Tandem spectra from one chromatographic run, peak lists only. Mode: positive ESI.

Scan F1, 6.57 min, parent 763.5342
m/z 141.997(4), 184.075(10), 263.235(4), 291.234(4), 375.796(3), 389.238(3), 391.245(15), 392.247(4), 393.262(100), 394.264(32), 395.269(7), 503.193(4), 694.409(3), 700.967(3).

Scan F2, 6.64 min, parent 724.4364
m/z 104.108(15), 135.091(16), 184.075(100), 185.080(22), 309.130(17), 391.251(18), 391.341(16), 402.980(14), 403.706(14), 484.738(17), 498.036(16), 547.337(15), 671.392(15), 724.431(15).

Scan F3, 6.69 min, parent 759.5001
m/z 184.074(11), 242.113(3), 255.109(3), 281.212(3), 313.276(5), 367.183(3), 371.151(3), 391.244(100), 392.248(35), 393.254(5), 615.391(3), 672.117(3), 699.971(3), 723.062(3).

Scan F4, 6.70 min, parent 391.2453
m/z 99.042(11), 140.999(11), 147.114(12), 170.000(12), 171.080(14), 182.166(11), 186.072(11), 211.146(11), 227.020(14), 231.115(12), 262.017(13), 285.226(13), 349.171(14), 391.242(100).

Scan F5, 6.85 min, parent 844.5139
m/z 104.104(40), 127.114(13), 184.071(61), 201.143(13), 234.129(13), 448.167(14), 459.246(17), 476.280(13), 518.320(100), 519.317(50), 524.262(15), 537.296(14), 650.455(14), 792.485(14).

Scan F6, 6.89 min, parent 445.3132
m/z 184.065(11), 218.088(8), 222.099(9), 226.149(8), 246.987(8), 282.169(10), 285.028(9), 303.162(10), 369.220(10), 389.232(8), 399.241(8), 419.193(8), 426.230(9), 445.313(100).

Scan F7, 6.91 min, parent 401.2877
m/z 85.026(11), 118.922(11), 121.104(12), 169.063(13), 181.103(11), 184.065(10), 233.196(10), 238.265(10), 238.990(13), 296.299(12), 297.300(16), 307.002(10), 364.795(10), 401.285(100).

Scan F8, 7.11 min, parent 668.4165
m/z 140.064(9), 184.072(100), 185.079(10), 202.994(8), 234.208(8), 341.204(9), 355.204(9), 366.205(9), 425.208(8), 427.931(8), 527.329(11), 584.020(8), 618.378(11), 619.386(17).

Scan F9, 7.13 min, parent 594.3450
m/z 121.100(11), 139.036(8), 159.093(7), 164.020(7), 184.073(100), 186.120(12), 189.083(9), 213.080(7), 265.253(7), 314.268(7), 393.256(7), 397.230(8), 450.265(8), 453.319(38).

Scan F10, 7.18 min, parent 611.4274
m/z 81.066(4), 153.052(5), 181.057(4), 184.070(17), 221.117(4), 245.100(10), 279.265(5), 315.188(4), 317.208(100), 318.213(18), 318.656(5), 319.210(9), 321.249(8), 557.282(4).

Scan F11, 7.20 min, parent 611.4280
m/z 108.053(8), 129.056(8), 153.196(8), 180.045(8), 184.072(11), 210.050(8), 239.073(11), 316.064(9), 317.207(100), 318.212(15), 340.211(9), 343.216(8), 359.247(8), 503.338(8).

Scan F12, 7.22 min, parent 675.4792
m/z 184.073(38), 185.075(4), 209.114(4), 222.052(4), 241.207(4), 277.733(4), 305.381(4), 349.159(4), 349.236(100), 350.238(24), 351.236(5), 352.250(4), 367.150(4), 367.652(4).

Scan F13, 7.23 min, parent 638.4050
m/z 71.044(9), 104.111(11), 184.072(100), 197.004(9), 243.290(9), 311.259(9), 317.206(22), 318.209(9), 336.187(9), 343.220(12), 349.233(11), 505.084(9), 596.164(10), 635.405(10).

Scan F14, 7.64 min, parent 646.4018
m/z 123.048(11), 146.981(14), 184.073(100), 198.250(11), 265.080(11), 319.227(36), 320.225(21), 323.247(13), 325.234(11), 347.223(29), 348.215(15), 587.298(12), 588.287(14), 646.407(11).

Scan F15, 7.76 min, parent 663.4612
m/z 146.839(6), 181.164(7), 184.073(100), 185.072(11), 186.077(6), 212.970(7), 239.066(7), 299.122(7), 319.224(8), 331.053(6), 341.303(8), 366.294(19), 406.130(8), 663.464(26).

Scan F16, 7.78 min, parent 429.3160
m/z 81.070(17), 95.090(13), 121.104(16), 124.996(28), 155.010(13), 163.031(13), 166.075(16), 172.960(16), 184.068(22), 201.129(16), 240.094(14), 244.214(15), 349.135(13), 429.317(100).

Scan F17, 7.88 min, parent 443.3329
m/z 105.065(14), 112.032(12), 121.089(15), 147.124(19), 149.015(12), 184.072(14), 218.955(12), 228.971(11), 244.171(11), 277.107(13), 331.204(12), 370.183(12), 397.876(13), 443.330(100).

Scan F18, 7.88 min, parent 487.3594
m/z 124.998(9), 161.095(9), 166.806(9), 184.981(8), 223.030(9), 227.026(9), 249.028(9), 347.206(9), 347.706(11), 349.231(11), 351.246(9), 355.253(9), 361.314(11), 487.359(100).

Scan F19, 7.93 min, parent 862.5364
m/z 129.056(11), 184.074(100), 185.073(13), 313.279(11), 339.294(11), 351.248(14), 383.172(13), 461.141(14), 477.027(12), 558.396(13), 650.511(12), 714.617(11), 840.570(11), 862.549(26).

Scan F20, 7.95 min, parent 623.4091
m/z 86.095(4), 181.183(4), 184.074(100), 185.076(19), 186.078(3), 261.043(4), 321.240(10), 322.240(12), 322.266(5), 341.304(4), 381.393(3), 478.335(4), 620.436(4), 620.531(4).

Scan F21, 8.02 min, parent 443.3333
m/z 152.965(9), 184.072(15), 240.066(8), 267.099(9), 285.186(8), 288.249(7), 333.201(8), 334.177(8), 352.217(9), 377.260(8), 387.187(8), 435.311(10), 441.291(7), 443.335(100).

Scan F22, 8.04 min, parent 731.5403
m/z 68.909(5), 88.038(5), 129.067(5), 157.098(6), 160.976(4), 184.074(42), 217.062(5), 377.265(100), 377.352(5), 378.270(32), 379.264(20), 380.861(5), 383.749(5), 390.260(5).

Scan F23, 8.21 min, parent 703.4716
m/z 109.099(15), 146.106(16), 184.072(100), 184.099(14), 335.219(15), 336.215(13), 347.255(24), 348.260(19), 377.258(15), 393.264(14), 422.843(15), 577.600(14), 701.462(38), 703.480(47).

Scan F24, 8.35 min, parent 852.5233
m/z 86.094(12), 166.091(13), 184.072(100), 244.976(12), 256.964(12), 337.186(11), 351.210(11), 523.179(13), 796.620(14), 807.220(13), 835.487(12), 836.499(11), 836.550(13), 852.532(18).

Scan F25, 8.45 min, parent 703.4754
m/z 184.076(16), 335.216(7), 336.223(5), 354.257(5), 371.253(8), 373.211(80), 374.214(17), 375.180(5), 391.241(9), 518.380(5), 552.100(5), 700.445(7), 701.454(24), 703.473(100).

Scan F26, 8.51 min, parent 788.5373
m/z 123.116(8), 129.056(8), 184.073(100), 185.074(9), 213.092(9), 390.331(10), 455.341(8), 457.327(10), 476.319(10), 522.189(8), 629.454(9), 771.538(8), 785.480(9), 788.533(12).

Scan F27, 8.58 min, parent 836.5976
m/z 145.103(7), 184.073(100), 185.077(17), 292.299(6), 379.274(7), 443.311(7), 635.524(10), 653.533(6), 800.574(6), 818.577(10), 819.587(9), 833.363(6), 834.596(10), 836.592(11).

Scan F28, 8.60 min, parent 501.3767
m/z 95.082(13), 140.063(18), 152.115(10), 184.071(10), 188.086(12), 213.034(13), 231.208(12), 306.111(10), 313.268(13), 317.912(11), 459.259(14), 465.393(11), 498.276(12), 501.371(100).

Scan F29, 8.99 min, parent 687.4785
m/z 184.070(36), 259.062(19), 265.138(19), 291.207(16), 320.704(15), 335.219(22), 336.240(16), 376.984(15), 377.270(16), 391.246(22), 512.433(15), 521.209(15), 685.462(86), 687.479(100).

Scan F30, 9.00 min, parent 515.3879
m/z 109.099(20), 120.988(16), 227.119(14), 245.144(16), 257.248(14), 284.254(17), 307.121(17), 329.218(15), 339.293(14), 371.256(17), 397.262(15), 487.144(15), 513.349(15), 515.393(100).

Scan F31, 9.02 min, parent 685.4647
m/z 131.092(7), 184.070(11), 335.227(7), 373.232(7), 391.246(10), 392.246(16), 407.229(7), 451.781(7), 473.919(7), 495.440(7), 532.276(7), 612.191(7), 683.454(12), 685.465(100).

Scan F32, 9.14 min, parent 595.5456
m/z 75.005(12), 82.992(12), 94.997(12), 109.099(12), 114.078(10), 117.033(17), 121.065(13), 129.071(11), 139.035(12), 287.251(11), 327.338(12), 431.446(13), 577.535(11), 595.549(100).

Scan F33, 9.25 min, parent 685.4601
m/z 118.089(16), 137.129(18), 184.072(17), 208.893(15), 266.161(16), 331.210(26), 338.280(19), 373.249(15), 515.406(15), 545.340(22), 590.363(16), 683.373(21), 683.451(38), 685.453(100).

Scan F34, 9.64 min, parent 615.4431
m/z 89.057(13), 123.123(12), 125.092(11), 133.086(11), 213.121(13), 221.081(11), 265.238(12), 287.898(15), 300.199(12), 595.421(10), 596.431(13), 611.885(11), 613.353(12), 615.444(100).

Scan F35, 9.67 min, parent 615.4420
m/z 87.043(21), 128.952(12), 149.100(10), 177.112(10), 184.894(10), 210.070(10), 213.190(10), 218.929(11), 242.871(10), 283.222(11), 397.182(10), 487.328(12), 612.889(11), 615.443(100).

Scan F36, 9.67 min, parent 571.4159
m/z 132.990(10), 188.108(14), 208.061(12), 257.952(11), 309.204(11), 317.115(12), 321.245(13), 330.199(11), 331.356(11), 358.859(14), 399.177(12), 459.277(11), 569.392(13), 571.417(100).

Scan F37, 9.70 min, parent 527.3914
m/z 89.059(13), 139.073(16), 184.889(16), 190.902(13), 243.116(12), 264.119(17), 277.107(12), 440.090(13), 448.461(13), 485.263(13), 505.387(13), 524.303(15), 524.344(13), 527.385(100).

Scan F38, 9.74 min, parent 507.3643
m/z 195.096(17), 196.101(11), 220.975(13), 230.146(13), 250.187(14), 254.250(13), 313.271(11), 321.131(12), 346.269(12), 418.379(12), 464.514(11), 505.324(15), 505.404(11), 507.366(100).

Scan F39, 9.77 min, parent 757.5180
m/z 118.089(18), 157.125(28), 175.132(29), 184.074(100), 186.122(49), 215.141(18), 233.172(19), 244.166(17), 267.171(18), 273.183(36), 591.383(18), 753.519(19), 755.465(23), 757.507(83).

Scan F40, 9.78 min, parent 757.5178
m/z 117.095(21), 157.101(14), 175.133(17), 176.133(13), 184.072(100), 186.124(57), 215.152(26), 216.143(13), 233.176(20), 245.169(17), 293.224(14), 754.386(13), 755.531(20), 757.513(58).

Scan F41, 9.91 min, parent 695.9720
m/z 87.043(100), 190.902(56), 200.121(78), 207.125(35), 229.146(40), 233.171(46), 243.283(38), 246.868(35), 261.171(40), 287.185(37), 358.821(37), 693.452(38), 693.984(36), 694.462(47).

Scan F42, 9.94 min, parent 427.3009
m/z 114.099(12), 140.907(10), 184.073(9), 185.119(12), 209.195(11), 226.156(10), 293.126(13), 317.285(10), 363.134(9), 383.340(14), 385.188(13), 425.197(21), 425.309(13), 427.305(100).

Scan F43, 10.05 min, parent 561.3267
m/z 179.142(16), 184.892(13), 281.132(20), 291.227(15), 389.338(15), 410.263(17), 422.345(14), 444.316(14), 470.101(17), 523.221(14), 559.383(100), 559.425(18), 559.520(43), 561.325(63).

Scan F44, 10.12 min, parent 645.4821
m/z 127.148(13), 135.100(15), 172.061(16), 213.115(15), 257.155(13), 264.904(12), 311.181(13), 333.200(21), 371.170(12), 371.216(13), 516.033(13), 627.168(15), 643.480(13), 645.478(100).

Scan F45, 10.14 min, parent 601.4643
m/z 119.050(16), 141.120(13), 178.998(13), 203.127(15), 212.147(16), 233.159(13), 265.176(15), 283.182(13), 327.204(12), 345.234(14), 385.737(13), 420.667(13), 598.486(21), 601.460(100).

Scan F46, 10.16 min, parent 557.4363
m/z 88.047(14), 150.142(14), 190.905(13), 199.001(12), 210.059(14), 272.976(13), 284.814(13), 330.170(12), 429.256(12), 463.692(11), 493.314(16), 533.345(12), 555.369(13), 557.435(100).

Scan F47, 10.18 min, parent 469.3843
m/z 137.150(13), 154.083(14), 155.136(13), 165.057(12), 184.205(12), 184.797(10), 194.994(11), 277.981(11), 284.811(12), 285.820(12), 371.163(16), 413.271(10), 426.140(14), 469.387(100).

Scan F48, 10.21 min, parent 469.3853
m/z 94.077(7), 114.065(6), 134.016(6), 239.952(6), 254.255(9), 263.092(8), 272.241(8), 285.814(7), 312.132(7), 352.093(7), 393.313(7), 393.376(6), 459.809(6), 469.385(100).

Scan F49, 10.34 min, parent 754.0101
m/z 87.044(71), 99.077(46), 175.134(61), 200.122(100), 203.126(76), 229.139(90), 246.878(40), 258.167(79), 319.213(68), 328.767(45), 374.233(41), 418.763(46), 448.992(38), 754.015(80).

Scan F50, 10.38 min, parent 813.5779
m/z 87.040(37), 117.092(69), 184.080(39), 186.124(90), 215.151(100), 233.173(38), 244.171(62), 258.163(39), 284.853(45), 341.179(35), 427.351(49), 507.825(41), 699.214(48), 750.955(36).

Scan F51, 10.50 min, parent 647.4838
m/z 87.046(15), 115.078(17), 243.280(15), 282.316(20), 290.162(16), 301.185(12), 414.857(13), 506.974(13), 508.362(14), 529.348(15), 540.978(15), 600.495(15), 644.576(14), 647.484(100).

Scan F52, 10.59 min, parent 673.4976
m/z 116.108(14), 137.106(16), 206.130(13), 226.119(10), 228.130(10), 275.181(10), 313.247(13), 329.037(11), 335.223(11), 343.128(12), 418.261(12), 627.970(13), 631.404(11), 673.499(100).

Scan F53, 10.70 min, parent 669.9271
m/z 87.047(100), 157.119(62), 158.975(58), 190.900(97), 206.142(62), 224.172(62), 261.178(51), 280.965(55), 296.865(52), 302.263(52), 339.292(73), 416.966(54), 493.368(91), 616.493(51).

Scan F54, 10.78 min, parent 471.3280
m/z 80.946(13), 93.069(19), 134.062(15), 135.114(14), 185.884(16), 192.129(16), 259.919(16), 301.098(18), 371.164(12), 375.202(13), 412.148(15), 469.338(16), 469.384(27), 471.328(100).

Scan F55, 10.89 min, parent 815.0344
m/z 87.042(34), 200.123(26), 203.131(20), 229.138(30), 273.182(18), 316.205(24), 342.204(18), 345.718(23), 475.281(19), 648.963(20), 705.440(19), 812.047(29), 813.066(23), 815.029(100).

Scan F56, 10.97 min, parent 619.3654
m/z 82.951(16), 107.966(17), 135.004(17), 227.124(14), 284.815(14), 326.209(14), 490.346(15), 559.524(37), 560.528(17), 616.445(14), 616.579(14), 616.761(17), 617.408(26), 619.366(100).

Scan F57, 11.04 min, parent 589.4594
m/z 80.944(5), 100.085(4), 198.858(4), 216.920(4), 302.940(5), 357.140(4), 471.349(5), 541.515(5), 543.469(4), 554.873(4), 561.716(5), 565.870(6), 587.469(4), 587.550(100).

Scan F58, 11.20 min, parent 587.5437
m/z 80.948(10), 104.996(8), 117.095(9), 158.961(9), 181.999(8), 184.883(8), 186.136(10), 216.918(8), 249.159(9), 257.132(8), 496.336(8), 585.041(9), 585.450(8), 587.544(100).

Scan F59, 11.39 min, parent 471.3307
m/z 122.060(13), 176.064(14), 184.892(14), 190.966(15), 213.249(15), 249.088(14), 283.042(17), 302.280(12), 341.206(12), 379.358(14), 393.239(13), 426.133(13), 469.396(15), 471.329(100).

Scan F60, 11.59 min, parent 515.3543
m/z 156.954(12), 175.031(13), 190.872(13), 226.898(13), 244.986(15), 310.839(12), 317.969(11), 337.099(12), 411.266(13), 411.295(11), 433.530(13), 470.326(11), 511.835(13), 515.356(100).

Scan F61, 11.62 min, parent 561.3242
m/z 117.076(12), 135.005(13), 158.966(14), 170.963(12), 184.883(17), 231.045(13), 293.207(13), 295.882(14), 330.842(14), 331.928(15), 487.463(12), 559.383(49), 559.515(100), 561.327(85).

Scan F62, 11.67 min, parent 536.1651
m/z 147.066(19), 149.046(18), 167.054(13), 223.066(26), 225.044(17), 239.096(9), 281.050(21), 282.045(10), 299.061(100), 300.063(26), 301.061(10), 344.981(13), 416.040(11), 417.034(11).

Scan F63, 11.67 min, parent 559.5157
m/z 118.081(12), 135.005(15), 140.151(13), 158.965(13), 191.026(15), 218.925(18), 226.953(13), 319.076(12), 346.781(15), 357.065(12), 416.309(13), 515.317(16), 523.289(15), 559.516(100).

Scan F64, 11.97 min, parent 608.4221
m/z 79.024(13), 81.070(17), 95.086(14), 140.104(15), 188.947(13), 260.944(13), 270.974(13), 302.222(13), 394.750(14), 478.518(17), 481.252(16), 587.711(12), 605.393(20), 608.417(100).

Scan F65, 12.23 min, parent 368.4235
m/z 82.945(7), 162.044(7), 183.182(9), 184.989(8), 185.132(7), 185.164(7), 219.114(7), 245.141(10), 267.268(8), 295.807(8), 311.129(7), 324.325(35), 325.322(8), 368.422(100).

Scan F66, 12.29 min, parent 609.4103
m/z 101.070(11), 211.799(13), 218.035(13), 218.914(12), 246.936(13), 270.959(12), 311.296(12), 316.205(13), 322.964(12), 429.132(16), 485.353(13), 606.996(13), 607.518(12), 609.414(100).

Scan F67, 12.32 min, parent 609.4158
m/z 134.016(10), 190.966(11), 209.086(11), 219.939(14), 238.910(10), 325.324(10), 349.195(9), 367.332(10), 369.194(9), 437.209(10), 565.563(10), 582.412(10), 588.400(10), 609.415(100).

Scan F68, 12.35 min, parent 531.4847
m/z 118.082(13), 135.003(14), 158.964(11), 198.854(11), 208.893(10), 226.951(38), 242.936(10), 316.812(18), 418.996(11), 437.253(11), 449.167(12), 472.119(12), 529.456(12), 531.486(100).

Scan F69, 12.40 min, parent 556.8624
m/z 150.926(82), 177.112(88), 190.902(100), 218.916(74), 319.239(86), 372.797(74), 377.015(77), 386.101(73), 421.236(73), 433.998(77), 510.504(88), 553.713(91), 554.357(93), 555.328(99).

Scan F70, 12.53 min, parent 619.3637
m/z 90.977(12), 135.000(13), 190.899(16), 206.058(12), 229.961(13), 357.222(13), 368.937(15), 379.008(12), 418.996(13), 540.067(12), 562.521(13), 573.350(16), 597.391(17), 619.362(100).

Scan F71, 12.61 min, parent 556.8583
m/z 148.931(73), 158.960(87), 176.062(75), 216.925(100), 226.948(89), 251.238(52), 278.186(57), 306.852(68), 327.200(51), 421.250(75), 422.242(57), 507.480(74), 553.831(61), 553.866(51).

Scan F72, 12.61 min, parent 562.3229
m/z 158.960(35), 175.031(39), 216.105(26), 226.950(37), 232.901(22), 261.958(25), 356.970(23), 402.803(28), 480.283(21), 559.380(68), 559.517(100), 560.391(61), 560.515(74), 562.328(48).

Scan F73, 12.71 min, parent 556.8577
m/z 89.059(39), 177.115(36), 216.922(57), 218.921(39), 226.950(100), 251.938(34), 265.063(39), 297.090(35), 312.283(36), 327.202(39), 370.210(40), 421.789(37), 553.393(36), 554.361(38).

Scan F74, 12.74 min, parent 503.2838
m/z 134.019(18), 135.008(19), 170.909(17), 176.070(24), 184.893(36), 235.942(18), 243.141(18), 302.011(16), 357.264(15), 457.277(26), 458.280(24), 501.341(25), 501.464(17), 503.282(100).

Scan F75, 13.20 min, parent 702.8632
m/z 87.045(6), 90.974(11), 158.964(29), 215.811(6), 216.925(7), 226.951(100), 227.950(8), 256.971(6), 294.861(6), 294.941(12), 359.142(5), 362.926(24), 430.912(16), 430.953(5).

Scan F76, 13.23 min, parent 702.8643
m/z 90.975(9), 158.965(11), 226.951(100), 226.983(21), 296.078(7), 339.296(5), 362.925(28), 404.909(5), 430.926(10), 450.864(5), 498.892(5), 507.123(5), 566.892(5), 634.804(5).

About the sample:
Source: Mus musculus
MS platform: maXis
Method: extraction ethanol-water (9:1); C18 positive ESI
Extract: ethanol-water (9:1)
Health: healthy
Genotype: specific pathogen free
Sex: female
Title: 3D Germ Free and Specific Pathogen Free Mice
